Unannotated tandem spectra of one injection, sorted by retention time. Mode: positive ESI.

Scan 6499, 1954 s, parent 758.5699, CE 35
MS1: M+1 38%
         M/Z       Height
    281.0795          100
    502.3378           84
    683.9893           81
    686.9826           63
    313.3559           38
    617.2192           35
    609.3287           33
    573.4910           32
    722.0829           30
    658.1346           23
    575.7504           21
    597.4648           19
    726.2585           19
    461.9122           19

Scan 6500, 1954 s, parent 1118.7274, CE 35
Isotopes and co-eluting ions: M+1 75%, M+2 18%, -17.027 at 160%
         M/Z       Height
    988.1692          100
    854.4916           60
    986.5449           49
   1001.5968           47
   1072.6052           45
   1100.6144           42
    552.3110           42
    499.2617           30
   1032.4438           27
   1028.3801           25
    776.6237           18
    609.4875           17
    794.1143            9

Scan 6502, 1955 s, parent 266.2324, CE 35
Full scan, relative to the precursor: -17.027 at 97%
         M/Z       Height
    237.9642          100
    202.0689           48
    249.1708           25
    166.0785           11
    167.1135            7
    174.0078            5
    203.0078            5
    248.1969            5
    138.1071            5
    223.1003            4
    221.2399            4
    195.0771            3

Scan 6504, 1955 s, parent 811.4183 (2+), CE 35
         M/Z       Height
    736.8207          100
    680.2117           41
    737.4752           33
    680.9487           19
   1165.5452           17
    788.3107           17
    722.9553           16
    666.1830           12
    728.0984            9
   1164.5186            8
    793.6407            8
   1222.4863            8
   1166.4944            7
    788.9642            6

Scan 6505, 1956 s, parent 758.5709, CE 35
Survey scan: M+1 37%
         M/Z       Height
    502.4360          100
    573.5539           98
    726.3632           81
    478.4428           72
    558.9257           55
    496.7225           49
    520.7828           45
    422.2017           42
    661.8058           41
    341.1481           39
    695.2429           32
    724.3075           25
    602.0896           22
    658.3865           21

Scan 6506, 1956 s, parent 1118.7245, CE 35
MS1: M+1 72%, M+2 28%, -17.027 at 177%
         M/Z       Height
    610.3322          100
    804.3759           85
    794.8132           37

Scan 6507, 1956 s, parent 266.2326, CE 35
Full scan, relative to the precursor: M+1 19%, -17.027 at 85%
         M/Z       Height
    237.9497          100
    201.9733           53
    249.1652           20
    166.0633           10
    174.0439            9
    248.0469            6
    166.9629            6
    238.9599            5
    223.0841            5
    194.9952            4
    258.3047            3

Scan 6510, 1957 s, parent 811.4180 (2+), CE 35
         M/Z       Height
    736.9320          100
    680.4574           40
    788.4890           19
   1165.5160           14
    723.0424           12
    666.1296           10
    793.6570           10
    679.7862            8
   1222.5432            7
   1164.5291            7
   1066.5168            5
   1166.4587            5
    738.0114            4
    666.9715            4

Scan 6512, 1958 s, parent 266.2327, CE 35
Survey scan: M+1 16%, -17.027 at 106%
         M/Z       Height
    237.9352          100
    201.9405           46
    249.1224           21
    166.0861            8
    167.1685            7
    173.9248            6
    239.1261            4
    257.1708            3

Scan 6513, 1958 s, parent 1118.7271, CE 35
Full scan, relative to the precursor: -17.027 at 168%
         M/Z       Height
    665.6111          100
    935.5945           99
    908.1409           73
    516.1417           58
    795.4425           28
    563.4349           21
    692.6012           21
   1083.2855           16

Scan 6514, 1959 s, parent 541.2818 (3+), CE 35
         M/Z       Height
    736.5184          100
    491.3226           12
    509.7438           10
    679.9973            5
    525.7048            5
    497.8936            4

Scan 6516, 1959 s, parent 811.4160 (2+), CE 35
         M/Z       Height
    736.9310          100
    680.4453           47
    722.9409           16
   1165.5665           15
    788.3289           13
    666.1246           11
    793.5660           10
    679.7565            8
   1164.6512            8
   1222.5300            7
   1066.4233            7
    788.9666            7
   1166.5950            6
    728.0110            5

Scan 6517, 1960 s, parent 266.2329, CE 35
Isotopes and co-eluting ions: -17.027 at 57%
         M/Z       Height
    237.9615          100
    202.0483           55
    249.1229           33
    166.1436           11
    174.0435            6
    245.9730            5
    167.1971            5
    223.0129            4
    239.0004            4
    248.0729            4
    175.0645            3

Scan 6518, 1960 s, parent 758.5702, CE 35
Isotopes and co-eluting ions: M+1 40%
         M/Z       Height
    573.6207          100
    502.4886           96
    496.3868           95
    555.2183           42
    528.9996           36
    327.0955           35
    636.0453           30
    304.8110           30
    478.2758           27
    640.4389           23
    695.2802           23
    365.2328           22
    451.3643           17
    740.5685           16

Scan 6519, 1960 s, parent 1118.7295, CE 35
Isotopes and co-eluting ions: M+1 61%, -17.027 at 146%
         M/Z       Height
   1072.6250          100
    632.3214           85
   1062.4324           82
   1096.2581           79
    914.8402           77
    819.0844           50
    832.4614           43
   1077.8960           35
    926.4352           29
    779.1624           26
    834.1572           25
   1100.4739           25
    401.8705           20

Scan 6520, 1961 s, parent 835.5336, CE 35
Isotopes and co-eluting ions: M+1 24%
         M/Z       Height
    803.0333          100
    752.6434           46
    696.4677           28
    793.9569           25
    794.6499           24
    817.2905           19
    753.4175           18
    682.6337           12
    803.9982            8
    695.6700            7
    697.4113            6
    826.2419            6
    818.1947            4
    825.3344            4

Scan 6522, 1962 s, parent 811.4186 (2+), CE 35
         M/Z       Height
    736.9353          100
    680.2527           38
    788.4729           18
   1165.5498           14
    681.0543           13
    722.9540           12
    666.1583            9
    793.6833            7
   1222.5143            7
   1164.5023            6
   1066.3741            6
    728.0974            5
    737.9195            4
   1065.4070            4

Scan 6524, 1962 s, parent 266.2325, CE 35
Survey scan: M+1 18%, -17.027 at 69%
         M/Z       Height
    237.9945          100
    202.0529           54
    249.2034           51
    166.1075           10
    167.0264            8
    239.0262            7
    174.0428            5

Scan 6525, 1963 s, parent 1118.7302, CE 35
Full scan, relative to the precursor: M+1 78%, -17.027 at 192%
         M/Z       Height
    810.3750          100
    740.6459           63
   1100.6469           48
    570.7916           39
    935.2386           37
   1002.8361           26
   1030.8872           22
   1090.4531           19
   1086.1056           18
   1032.5608           15
    604.2603           14
    956.6151           14
    872.4069           10

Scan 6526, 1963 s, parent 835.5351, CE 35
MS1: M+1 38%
         M/Z       Height
    802.9922          100
    696.1888           42
    753.0400           39
    794.2781           32
    682.2360           12
    817.3221           11
    795.1181           10
    697.5017            8
    696.8202            8
    738.8552            7
    752.4050            5
    753.8922            5
    826.1594            5
    818.1390            5

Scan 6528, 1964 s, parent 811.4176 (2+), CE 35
         M/Z       Height
    736.7691          100
    680.2392           58
    737.5203           31
    788.5083           26
   1165.5149           18
    666.3563           17
    680.9890           15
    722.8555           13
    793.6264           11
   1164.4849            9
   1066.4368            7
   1166.5024            7
   1222.5304            7
    802.1082            5

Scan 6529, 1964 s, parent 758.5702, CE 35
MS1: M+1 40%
         M/Z       Height
    573.5728          100
    496.2921           89
    502.4386           75
    478.4056           63
    597.4292           52
    575.5731           41
    365.2482           41
    584.5445           40
    497.2732           27
    675.7992           25
    741.6002           25
    631.5873           23
    267.0308           23
    503.1755           21

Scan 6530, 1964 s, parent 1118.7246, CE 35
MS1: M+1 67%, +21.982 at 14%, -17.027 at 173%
         M/Z       Height
    665.5766          100
   1032.6301           75
   1100.4480           56
    801.4077           45
   1031.2974           36
    906.2992           36
    334.0569           32
    536.5238           26
    937.2379           22
    877.5724           20

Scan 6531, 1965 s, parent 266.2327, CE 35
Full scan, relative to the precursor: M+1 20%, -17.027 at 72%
         M/Z       Height
    237.9939          100
    201.9466           57
    249.1134           49
    239.1093           10
    166.1377            9
    174.1168            6
    167.0921            5
    222.9915            4
    138.0119            4
    251.1140            3

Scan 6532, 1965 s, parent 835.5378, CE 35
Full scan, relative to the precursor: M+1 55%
         M/Z       Height
    802.8130          100
    752.7734           66
    794.2289           52
    803.5684           45
    696.2828           37
    697.1021           24
    825.8141           19
    753.4828           19
    738.9476           17
    818.1473           15
    795.0242           14
    817.2242           13
    682.8848           11
    705.3535            7

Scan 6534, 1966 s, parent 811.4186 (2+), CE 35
         M/Z       Height
    736.7427          100
    680.1899           49
    737.4843           38
    788.4623           28
   1165.5128           20
    680.9642           19
    666.5098           15
    722.7725           13
   1164.6429           10
   1222.6091           10
   1166.5273            8
    728.1635            8
    723.6296            7
    793.4426            7

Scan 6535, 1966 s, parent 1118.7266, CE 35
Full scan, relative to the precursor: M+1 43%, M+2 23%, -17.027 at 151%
         M/Z       Height
    784.5146          100
    610.2129           98
    898.8120           90
    944.8915           40
    742.5587           37
   1100.3337           33

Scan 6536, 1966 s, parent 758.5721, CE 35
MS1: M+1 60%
         M/Z       Height
    496.3566          100
    573.5333           88
    502.3783           77
    607.4866           46
    478.6570           45
    595.3720           40
    702.3333           32
    428.9091           26
    699.3830           25
    532.4993           24
    281.2556           24
    660.3058           22
    657.8168           22
    684.3051           21

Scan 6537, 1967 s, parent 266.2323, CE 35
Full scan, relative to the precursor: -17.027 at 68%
         M/Z       Height
    238.0586          100
    202.0240           62
    249.2477           58
    239.0414           17
    166.0473           10
    174.1198            5
    167.0984            5
    223.0731            4
    137.8564            4

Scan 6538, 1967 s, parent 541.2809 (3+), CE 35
         M/Z       Height
    736.5574          100
    491.3441           14
    509.7891            9
    525.7271            5
    680.0324            5
    498.1218            3

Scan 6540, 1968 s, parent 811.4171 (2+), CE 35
         M/Z       Height
    736.7898          100
    680.2370           55
    737.4656           36
   1165.5011           19
    788.2879           17
    722.7451           15
    680.9807           15
    666.1977           13
    793.5168           11
   1164.5032            9
   1066.4485            8
   1222.6055            8
    728.1188            8
   1166.4451            6

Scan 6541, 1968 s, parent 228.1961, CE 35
         M/Z       Height
    193.1788          100
    211.1082           74
    210.2281           62
    151.1719            5
     95.1290            4
     97.0927            3

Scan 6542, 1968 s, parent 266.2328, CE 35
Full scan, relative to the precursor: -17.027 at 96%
         M/Z       Height
    238.0022          100
    202.0290           52
    248.9324           33
    239.0460           14
    166.0929           12
    167.1642            7
    174.0624            6
    203.0572            5
    194.9438            4

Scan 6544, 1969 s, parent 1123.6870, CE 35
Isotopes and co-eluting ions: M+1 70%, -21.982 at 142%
         M/Z       Height
   1066.5775          100
   1106.5414           29
   1065.8059           16
    995.5756            7
   1067.5845            4
   1038.5444            4
   1096.7965            3

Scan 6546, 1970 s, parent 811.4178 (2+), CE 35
         M/Z       Height
    736.9408          100
    680.2537           49
    788.3814           18
    680.9896           14
    722.8377           13
   1165.5131           12
    793.6857           12
    666.2131           11
   1222.5527            8
   1164.5011            7
    728.0744            6
   1166.5171            6
    737.9202            6
   1066.4128            5

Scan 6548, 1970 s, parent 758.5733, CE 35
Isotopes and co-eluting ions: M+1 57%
         M/Z       Height
    478.6608          100
    502.3502           99
    739.9260           80
    573.3077           69
    553.6494           52
    496.3514           49
    462.2999           45
    566.0630           45
    745.5782           41
    547.3581           40
    267.1572           32
    429.2348           29
    588.8301           26
    741.1237           26

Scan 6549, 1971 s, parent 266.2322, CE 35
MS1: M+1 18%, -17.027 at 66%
         M/Z       Height
    238.0050          100
    249.1447           82
    201.9716           59
    166.1706           11
    174.1059            6
    239.0369            6
    248.0198            6
    222.9643            6
    167.0709            5
    195.0276            3
    203.0162            3

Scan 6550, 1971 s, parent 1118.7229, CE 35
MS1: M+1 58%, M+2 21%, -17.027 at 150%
         M/Z       Height
   1071.7561          100
    810.4591           57
   1100.4095           55
    854.3058           35
    648.5283           28
    509.2536           22
    813.2560           15
   1101.0676           13

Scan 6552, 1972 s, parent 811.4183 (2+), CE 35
         M/Z       Height
    736.7791          100
    680.1680           44
    737.4924           34
    788.2944           16
   1165.4751           15
    722.9924           14
    680.9474           14
    666.2479           12
    793.5861           11
    789.0411            9
   1066.4478            7
   1164.4160            7
   1222.5078            6
    728.1165            6

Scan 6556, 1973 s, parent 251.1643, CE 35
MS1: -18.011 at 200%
         M/Z       Height
     86.0611          100
    233.1252          100
    117.1074           71
    175.1196           49
    130.0302           38
    173.8569           16
    195.2243           16
    132.8547           15
    167.0823           15
    223.1749           14
    148.0907           12
    209.2198           11
    205.1083            9
    155.1503            9

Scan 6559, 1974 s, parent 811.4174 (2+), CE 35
         M/Z       Height
    736.7720          100
    680.2470           52
    737.5173           38
    788.4762           22
    681.0266           20
   1165.5294           20
    722.7767           15
    666.2838           13
   1222.5481           10
    723.6049            8
    793.7905            8
   1066.4971            7
   1164.4617            7
   1166.5432            6

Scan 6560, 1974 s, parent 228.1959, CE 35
         M/Z       Height
    193.1326          100
    211.2199           72
    175.1858           60
    210.1908           43
     97.1322            5
    109.1442            5
     95.1245            3

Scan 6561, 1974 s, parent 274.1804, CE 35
         M/Z       Height
    246.2382          100
    256.2488           56
    233.2657           29
    232.1410           28
    159.1781           23
    210.0278           20
    213.9990           20
    228.2829           19
    171.1203           17
    157.1871           14
    220.1674           13
    187.2375           13
    134.1479           12
    145.1671           12

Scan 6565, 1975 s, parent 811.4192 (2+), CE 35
         M/Z       Height
    736.9565          100
    680.3971           56
    788.4650           19
   1165.4901           17
    722.9952           16
    666.2006           10
   1066.4858            8
    793.4465            7
    794.1085            7
   1166.5172            7
   1164.4897            6
   1222.5322            5
    737.9527            4
    308.2117            4

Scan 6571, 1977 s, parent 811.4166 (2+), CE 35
         M/Z       Height
    736.7493          100
    680.2258           51
    737.4775           29
    680.9600           18
   1165.5315           18
    788.2869           18
    722.8149           13
    793.7783           13
    666.1185           13
   1164.4988           10
   1222.5640            9
   1066.4465            8
    788.9788            8
   1166.4690            6

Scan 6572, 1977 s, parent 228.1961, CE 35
         M/Z       Height
    193.1892          100
    211.1392           65
    175.1493           59
    109.1156            4
    151.1947            4

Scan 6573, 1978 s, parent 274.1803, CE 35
         M/Z       Height
    246.0792          100
    256.1876           54
    233.1728           31
    232.1673           23
    210.2339           18
    214.2349           16
    259.1176           12
    191.1788           12
    215.1841           11
    211.0288            8
    228.1979            7
    155.1231            7
    257.3002            7
    230.1331            6

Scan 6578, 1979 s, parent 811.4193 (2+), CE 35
         M/Z       Height
    736.7962          100
    680.4733           49
    737.4688           32
   1165.5681           18
    788.2890           17
    666.2263           14
    722.8373           12
    793.5916           11
    679.8172           10
   1164.5779            8
   1066.5073            8
   1222.5508            8
    788.9763            7
   1166.4958            7

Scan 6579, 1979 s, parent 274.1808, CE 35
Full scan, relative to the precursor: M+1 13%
         M/Z       Height
    246.2509          100
    256.2195           57
    105.0881           44
    148.1427           33
    159.1194           29
    168.0851           28
    215.1421           27
    220.1911           26
    169.1714           24
    233.2811           21
    211.2611           18
    188.1949           15
    153.1636           14
    265.9229           12

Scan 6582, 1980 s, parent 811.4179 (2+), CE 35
         M/Z       Height
    736.7112          100
    680.6096           41
    679.9918           24
    737.4374           24
    788.5533           19
   1165.5020           17
    722.8115           13
   1164.4773           11
    666.5067           11
    793.9877            8
   1222.5048            6
    728.1036            6
   1066.4745            6
    665.7785            5

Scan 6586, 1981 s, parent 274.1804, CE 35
         M/Z       Height
    246.1364          100
    256.2372           60
    228.1467           16
    144.9219           10
    202.0815            9
    197.1921            9
    168.1606            8
    159.0060            7
    155.0238            7
    159.9975            6
    187.1505            6
    235.1358            6
    220.2408            6
    230.1709            5

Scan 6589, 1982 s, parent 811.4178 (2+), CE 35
         M/Z       Height
    736.7492          100
    680.2350           69
    737.5103           38
   1165.5127           22
    680.9343           20
    723.0446           16
    788.3304           16
    666.5143           16
    793.7220           16
   1222.5837            9
   1164.4967            9
   1066.4775            8
    728.1013            7
    789.1287            7

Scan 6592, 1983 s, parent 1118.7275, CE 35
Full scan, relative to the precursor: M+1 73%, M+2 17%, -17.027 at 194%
         M/Z       Height
   1082.4657          100
    665.8774           87
    938.6075           84
    910.1912           78
   1032.5293           72
    610.3658           53
   1100.6758           52
    741.4791           50
    526.6802           43
    986.3372           31
    633.4432           18

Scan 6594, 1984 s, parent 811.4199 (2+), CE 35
         M/Z       Height
    737.0206          100
    680.2242           51
    788.5002           20
   1165.5083           20
    681.0197           14
    666.1932           12
    793.6155           12
    736.3692           12
    722.7101            9
   1164.4548            8
   1222.5305            7
   1166.4960            7
   1066.5400            7
    728.0681            7

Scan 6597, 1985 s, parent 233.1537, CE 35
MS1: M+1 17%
         M/Z       Height
    215.1024          100
    205.1487           68
    159.1773           56
    197.2007           21
    189.1853           21
    145.1868           16
    131.1718           14
    119.0614           13
    105.0393           11
    157.1649           10
    141.0558            8
    146.9657            7
    123.0714            6
    177.1980            5

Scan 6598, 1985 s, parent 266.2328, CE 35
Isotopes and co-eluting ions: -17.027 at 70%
         M/Z       Height
    238.0367          100
    202.0390           62
    249.1505           56
    166.0886           13
    167.1507            7
    174.0375            6
    248.1286            4
    203.0180            4
    175.1225            3
    238.9717            3

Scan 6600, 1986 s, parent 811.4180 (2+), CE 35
         M/Z       Height
    736.7701          100
    680.2250           51
    737.4954           35
    788.5920           28
   1165.5232           20
    666.1902           16
    681.0776           14
    722.8243           13
    793.3185           10
   1164.5447            8
   1066.4727            8
   1222.6055            7
    802.1014            6
    794.0912            5

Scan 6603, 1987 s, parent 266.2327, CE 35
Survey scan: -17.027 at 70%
         M/Z       Height
    237.9711          100
    249.0354           68
    201.9549           64
    166.1596           11
    222.7476            9
    173.9737            6
    167.1730            4
    221.1068            4
    138.0751            4
    247.9247            4

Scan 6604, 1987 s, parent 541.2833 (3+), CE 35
         M/Z       Height
    736.5298          100
    491.3672           15
    509.7267           10
    680.0478            7
    525.5836            7
    497.6973            4

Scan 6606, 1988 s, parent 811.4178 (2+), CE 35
         M/Z       Height
    736.9153          100
    680.4778           39
    788.5233           20
    722.9512           14
   1165.4476           12
    666.2192           11
    793.6979            8
   1164.4619            8
   1066.4573            7
    679.8387            7
    727.9908            5
    802.1697            5
   1222.4718            5
   1166.4561            4

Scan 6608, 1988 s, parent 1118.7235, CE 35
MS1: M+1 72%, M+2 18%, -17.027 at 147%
         M/Z       Height
   1100.2904          100
    760.2758           48
    682.1543           46
   1085.5635           46
   1073.8760           37
    832.4630           21
    851.9092           19
   1058.6215           12

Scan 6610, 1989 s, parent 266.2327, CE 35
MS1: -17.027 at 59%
         M/Z       Height
    237.9628          100
    201.9953           50
    249.1349           31
    166.1221           14
    248.0081            7
    167.0459            6
    174.1098            4
    250.9016            3

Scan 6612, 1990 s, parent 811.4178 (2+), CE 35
         M/Z       Height
    736.7664          100
    680.4304           63
    737.5872           32
   1165.5031           19
    788.3441           15
    722.9405           15
    666.2453           14
   1222.5339            8
   1066.3674            8
    793.6110            8
    789.0175            7
   1164.5094            7
    728.1304            7
    666.9985            5

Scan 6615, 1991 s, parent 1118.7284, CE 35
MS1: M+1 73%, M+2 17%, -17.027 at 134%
         M/Z       Height
   1068.3652          100
    944.5311           57
    750.4553           56
   1091.9031           53
    741.5705           42
    460.3110           42
   1100.9742           39
    681.4754           18

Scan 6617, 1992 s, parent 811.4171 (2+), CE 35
         M/Z       Height
    736.9196          100
    680.4752           36
    723.0292           17
   1165.5291           16
    788.3708           14
    666.5916           10
    679.7632            8
   1066.5831            8
    728.2037            6
   1164.5692            6
    789.0742            6
    793.5963            6
   1222.6229            5
   1065.4288            4

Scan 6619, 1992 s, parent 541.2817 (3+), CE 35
         M/Z       Height
    736.5116          100
    491.3566           11
    509.7553            8
    525.7373            6
    497.9310            4
    680.0496            4

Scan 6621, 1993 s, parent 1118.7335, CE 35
         M/Z       Height
   1032.6606          100
    926.5968           39
    942.4945           34
   1100.6718           29
   1021.9728           25
    666.1746           23
    944.2244           16
    862.7391            8
   1063.9550            8
   1019.5698            6

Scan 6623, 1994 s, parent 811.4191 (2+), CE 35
         M/Z       Height
    736.9250          100
    680.2591           35
    788.5067           17
    722.9512           15
   1165.5154           12
    681.0316           10
    666.1582           10
   1066.4131            7
    794.0523            7
   1222.5535            6
   1164.5645            6
    737.9171            5
   1166.4397            5
    666.9393            4

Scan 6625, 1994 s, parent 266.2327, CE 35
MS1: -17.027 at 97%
         M/Z       Height
    238.0081          100
    202.0133           49
    249.0168           40
    166.1061            9
    173.9723            8
    167.0525            5

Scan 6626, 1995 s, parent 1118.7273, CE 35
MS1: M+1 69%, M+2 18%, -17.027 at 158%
         M/Z       Height
   1032.5692          100
   1031.5751           69
   1074.5298           63
    999.8126           55
   1036.5120           52
    988.3704           52
   1101.6151           43
    774.6254           42
    938.5996           33
   1086.2520           31
   1015.2300           23
    403.3878           23
    997.7998           22
    956.5525           21

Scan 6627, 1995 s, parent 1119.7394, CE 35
         M/Z       Height
   1101.4463          100
    943.1780           35
    831.4050           29
   1087.5568           28
   1005.8441           26
   1007.2307           26
   1032.5372           21
    866.1385           20
    837.9578           19
    799.1285           18
    665.5977           18
    951.3967           18
    843.3434           17
    966.5574           16

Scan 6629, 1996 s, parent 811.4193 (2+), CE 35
         M/Z       Height
    736.7899          100
    680.4070           62
    737.5767           36
    788.5411           28
    722.9453           17
    666.2625           14
   1165.5497           13
   1164.6382           10
   1222.4935           10
   1066.5031            9
   1166.4093            7
    793.6423            7
   1065.4866            5
    727.8131            5

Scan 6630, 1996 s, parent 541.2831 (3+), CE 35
         M/Z       Height
    736.4890          100
    491.3766           13
    509.7266            9
    680.0131            6
    525.6581            5
    497.7705            4

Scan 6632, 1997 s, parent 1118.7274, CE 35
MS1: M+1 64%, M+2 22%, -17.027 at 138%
         M/Z       Height
   1086.5353          100
    892.3889           58
   1100.3844           48
   1032.5364           47
    946.2699           46
    866.3837           42
   1003.6072           35
    964.3125           34
    934.5796           34
    914.0781           23
    610.2854           21
    870.3088           20
    774.6373           17
    671.6141           17

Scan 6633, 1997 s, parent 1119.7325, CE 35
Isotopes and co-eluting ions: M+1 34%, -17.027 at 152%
         M/Z       Height
    484.7461          100
    876.7660           82
   1101.4403           75
    508.2505           58
   1073.9529           57
    971.7472           56
    811.1010           53
    917.0979           52
   1033.4500           48
    989.4149           24
    863.3464           20

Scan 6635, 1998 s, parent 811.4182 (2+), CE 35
         M/Z       Height
    736.9230          100
    680.2248           40
    788.5749           20
   1165.5187           16
    722.9674           13
    680.9607           11
    666.4633           10
    793.6756            9
   1164.5000            7
   1222.4718            6
   1066.4728            6
    728.0136            5
    737.9604            4
   1221.5889            4

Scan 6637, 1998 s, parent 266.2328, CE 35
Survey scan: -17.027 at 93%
         M/Z       Height
    238.0738          100
    202.0087           57
    249.1752           43
    174.1350           11
    166.1019           10
    166.9742           10
    175.0932            5
    239.1112            4
    203.0898            4
    222.9559            4
    138.0311            3
    257.2867            3
    195.0252            3

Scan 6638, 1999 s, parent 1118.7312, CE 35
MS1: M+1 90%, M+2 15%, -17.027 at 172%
         M/Z       Height
    984.7246          100
   1100.5388           85
    968.4059           60
    764.6968           60
   1030.4271           45
   1032.3788           44
    956.5345           43
   1020.0508           43
    355.0328           41
   1042.3296           33
    632.0059           25
    682.0101           19
    486.1285           19
    666.2966           18

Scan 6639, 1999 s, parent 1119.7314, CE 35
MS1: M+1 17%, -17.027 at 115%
         M/Z       Height
   1103.8706          100
   1007.1659           58
    799.3429           29
    927.4296           17
   1101.1174           15
   1087.1523           14
   1075.5675           14
   1022.0321           13
   1092.3730           10
    545.2043            9
    796.4052            8
   1004.5428            7

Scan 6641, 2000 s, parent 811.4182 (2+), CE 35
         M/Z       Height
    736.7648          100
    680.2108           51
    737.4885           36
    788.5217           23
   1165.4550           18
    722.8132           15
    666.4628           13
    681.0676           13
    793.5976           12
   1164.4072            9
   1066.4958            8
   1166.5004            7
    723.4507            6
   1222.4619            5

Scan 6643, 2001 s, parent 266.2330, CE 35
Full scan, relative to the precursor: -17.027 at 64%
         M/Z       Height
    249.1475          100
    238.0303           97
    202.0516           63
    166.0523           12
    174.1090            9
    167.1558            4
    202.9814            3

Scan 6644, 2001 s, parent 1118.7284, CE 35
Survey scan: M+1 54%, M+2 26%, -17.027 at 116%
         M/Z       Height
    874.1135          100
   1100.4912           91
   1031.2170           77
   1045.4861           64
   1014.4841           56
    947.2438           39
    956.6871           36
   1101.1093           29

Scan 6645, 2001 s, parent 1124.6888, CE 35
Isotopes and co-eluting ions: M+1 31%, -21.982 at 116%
         M/Z       Height
   1066.6655          100
   1065.7501           35
   1106.6152           22
   1105.7798            9
    995.6072            6
   1038.6105            4
   1096.6072            4
   1067.7019            3
    994.5892            3

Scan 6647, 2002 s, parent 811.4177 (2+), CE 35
         M/Z       Height
    736.9595          100
    680.2480           41
    788.5228           19
   1165.5577           17
    680.9824           13
    793.6013           10
    722.8469            9
    666.2939            9
   1222.6180            7
   1164.4889            6
   1066.4963            5
    738.0200            5
    794.4528            4
    728.1046            4

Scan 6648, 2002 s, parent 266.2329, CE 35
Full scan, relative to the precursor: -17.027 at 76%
         M/Z       Height
    238.0181          100
    249.0482           94
    202.0641           47
    166.0754           11
    166.9805            6
    173.8972            4

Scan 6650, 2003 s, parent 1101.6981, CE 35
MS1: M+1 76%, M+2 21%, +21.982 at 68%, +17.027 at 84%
         M/Z       Height
    666.2239          100
    665.1364           73
   1084.6302           35
    648.2318           34
   1044.3718           33
    647.2602           26
    486.3538           23
    485.3002           20
    891.9866           11
    971.3722           11
    892.7063            8
    989.2656            8
    608.3676            7
    607.0895            7

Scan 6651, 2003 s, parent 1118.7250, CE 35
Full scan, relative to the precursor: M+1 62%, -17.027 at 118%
         M/Z       Height
   1100.4540          100
    762.2131           53
   1033.6874           26
   1008.1172           24
   1086.7456           22
    647.2172           12
   1005.4434           10
   1068.1764            9

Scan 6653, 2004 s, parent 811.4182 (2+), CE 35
         M/Z       Height
    736.7911          100
    680.2468           47
    737.5580           27
    681.0062           16
   1165.5024           15
    788.3580           13
    722.8715           13
    666.2079           10
   1164.6355           10
    793.7975            9
   1066.5121            7
    728.1948            7
   1222.5509            7
    789.1364            6

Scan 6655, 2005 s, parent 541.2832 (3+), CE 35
         M/Z       Height
    736.5285          100
    491.3641           14
    509.7285           11
    525.5709            6
    680.0308            5
    498.0205            4
    737.4598            3

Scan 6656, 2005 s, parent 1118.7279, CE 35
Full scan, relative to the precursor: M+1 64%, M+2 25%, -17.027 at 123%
         M/Z       Height
   1032.4714          100
   1086.5645           39
    534.3846           31
    808.4622           28
   1100.6873           27
    807.8591           25
    640.2094           16
    806.3528           11
    989.1826            8
   1004.7594            7
   1016.5314            7

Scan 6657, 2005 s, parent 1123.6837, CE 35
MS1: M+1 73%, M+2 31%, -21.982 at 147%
         M/Z       Height
   1066.5676          100
   1106.5496           30
   1065.6499           13
    995.5848            6
   1096.7349            4
   1067.6027            4
   1038.6726            4

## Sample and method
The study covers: Solanum lycopersicum, Solanum peruvianum, Solanum pennellii, Solanum galapagense
Instrument: LTQ-FT (Thermo Fisher Scientific)
Run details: tissue: fruit; organism: Solanum habrochaites; cultivar: LA1777
Study: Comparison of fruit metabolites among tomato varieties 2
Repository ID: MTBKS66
